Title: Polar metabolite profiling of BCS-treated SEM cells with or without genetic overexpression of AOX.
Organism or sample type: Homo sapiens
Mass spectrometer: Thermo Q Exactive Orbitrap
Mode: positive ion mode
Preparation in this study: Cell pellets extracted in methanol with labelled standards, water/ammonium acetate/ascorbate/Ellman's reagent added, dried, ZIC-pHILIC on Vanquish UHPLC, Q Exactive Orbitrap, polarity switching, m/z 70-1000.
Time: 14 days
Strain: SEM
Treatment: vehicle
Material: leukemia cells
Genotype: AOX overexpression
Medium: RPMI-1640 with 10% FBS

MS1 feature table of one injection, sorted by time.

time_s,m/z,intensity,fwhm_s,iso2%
363,395.996,5.9e4,16,-
363,195.076,5.7e4,28,-
363,505.111,5.6e4,10,-
363,438.376,5.3e4,54,-
363,172.169,4.7e4,75,-
363,400.252,4.7e4,19,-
363,123.116,4.4e4,22,-
363,216.122,3.9e4,10,-
364,176.139,4.1e5,18,-
364,320.076,2.5e5,24,-
364,91.107,2.3e5,16,-
364,421.333,2.2e5,62,-
364,323.143,1.8e5,15,-
364,133.099,1.7e5,16,-
364,410.071,1.2e5,19,-
364,363.170,1.1e5,13,-
364,647.453,9.5e4,50,-
364,377.248,9.1e4,12,-
364,391.001,9.1e4,40,-
364,304.149,8.9e4,7,-
364,428.081,8.9e4,21,-
364,852.877,7.4e4,30,-
364,319.080,7.2e4,22,-
364,276.070,7.1e4,22,-
364,87.044,7.0e4,16,-
364,512.103,7.0e4,12,-
364,384.293,6.9e4,53,-
364,391.041,6.6e4,22,-
364,274.273,6.6e4,120,-
364,233.174,6.5e4,32,-
364,200.128,6.5e4,84,-
364,207.158,6.5e4,79,-
364,207.123,5.9e4,13,-
364,196.126,5.7e4,84,-
364,156.138,5.5e4,28,-
364,366.064,5.4e4,15,-
364,213.148,4.9e4,15,-
364,147.080,4.7e4,21,-
364,198.112,4.6e4,24,-
364,175.148,4.5e4,12,-
